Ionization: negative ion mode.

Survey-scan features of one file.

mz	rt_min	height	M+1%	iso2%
1087.743	17.48	1.7e1	-	-
667.502	17.49	4.6e1	-	-
527.445	17.49	4.3e1	-	-
926.706	17.49	3.0e1	-	-
1009.752	17.49	2.8e1	-	-
1136.830	17.49	1.7e1	-	-
1068.744	17.49	1.6e1	-	-
641.453	17.50	3.9e1	-	-
958.732	17.50	3.2e1	-	-
765.582	17.50	2.6e1	-	-
983.711	17.50	2.4e1	-	-
1149.838	17.50	2.3e1	-	-
803.561	17.50	3.5e1	-	-
137.890	17.50	2.8e1	-	-
496.319	17.50	2.2e1	-	-
1019.720	17.51	5.8e1	-	-
805.607	17.51	4.7e1	-	-
1036.786	17.51	4.5e1	-	-
349.234	17.51	4.3e1	-	-
113.926	17.51	4.2e1	-	-
883.666	17.51	3.6e1	-	-
1010.768	17.51	1.7e1	-	-
904.684	17.52	6.6e1	-	-
437.342	17.52	5.4e1	-	-
199.854	17.52	5.1e1	-	-
741.512	17.52	3.9e1	-	-
846.627	17.52	3.8e1	-	-
1080.810	17.52	3.8e1	-	-
668.534	17.52	2.4e1	-	-
914.685	17.53	5.5e1	-	-
695.530	17.53	5.0e1	-	-
1036.765	17.53	4.5e1	-	-
831.629	17.53	4.4e1	-	-
1105.811	17.53	3.6e1	-	-
928.675	17.53	3.2e1	-	-
1092.793	17.53	3.0e1	-	-
971.709	17.53	2.5e1	-	-
739.554	17.53	2.4e1	-	-
943.708	17.54	6.8e1	-	-
437.339	17.54	5.8e1	-	-
957.705	17.54	4.9e1	-	-
1049.763	17.54	4.9e1	-	-
945.671	17.54	4.5e1	-	-
767.630	17.54	4.3e1	-	-
164.835	17.54	4.3e1	-	-
720.591	17.54	1.7e1	-	-
834.616	17.54	1.4e1	-	-
200.857	17.55	7.1e1	-	-
978.696	17.55	6.8e1	-	-
144.924	17.55	4.6e1	-	-
1021.719	17.55	4.1e1	-	-
890.665	17.55	3.5e1	-	-
905.678	17.55	3.4e1	-	-
1100.757	17.55	2.3e1	-	-
170.830	17.55	1.9e1	-	-
495.332	17.55	6.0e1	-	-
927.688	17.55	4.2e1	-	-
788.587	17.55	3.5e1	-	-
574.435	17.55	3.4e1	-	-
933.673	17.56	4.2e1	-	-
955.697	17.56	3.4e1	-	-
926.699	17.56	2.8e1	-	-
293.174	17.56	2.8e1	-	-
132.907	17.56	2.5e1	-	-
809.610	17.56	2.4e1	-	-
1081.787	17.56	1.9e1	-	-
1006.732	17.57	2.9e1	-	-
973.703	17.58	2.8e1	-	-
1034.785	17.58	2.6e1	-	-
818.555	17.58	2.6e1	-	-
1120.835	17.58	2.4e1	-	-
882.657	17.58	2.0e1	-	-
825.608	17.58	1.8e1	-	-
200.856	17.59	6.2e1	-	-
928.712	17.59	2.5e1	-	-
482.329	17.60	3.7e1	-	-
898.684	17.60	2.9e1	-	-
225.798	17.61	5.6e1	-	-
875.642	17.61	3.3e1	-	-
1091.773	17.61	2.9e1	-	-
933.656	17.61	2.2e1	-	-
127.899	17.61	1.4e1	-	-
221.801	17.61	6.5e1	-	-
349.240	17.61	5.8e1	-	-
743.504	17.61	2.6e1	-	-
791.612	17.61	2.0e1	-	-
1035.776	17.62	5.7e1	-	-
1007.723	17.62	5.1e1	-	-
574.439	17.62	4.2e1	-	-
720.555	17.62	3.6e1	-	-
788.581	17.63	3.0e1	-	-
921.658	17.63	2.9e1	-	-
1087.772	17.63	1.9e1	-	-
994.731	17.63	1.8e1	-	-
711.516	17.64	6.1e1	-	-
959.672	17.64	4.7e1	-	-
1051.739	17.64	3.1e1	-	-
703.484	17.64	2.9e1	-	-
169.837	17.64	2.6e1	-	-
867.656	17.64	2.4e1	-	-
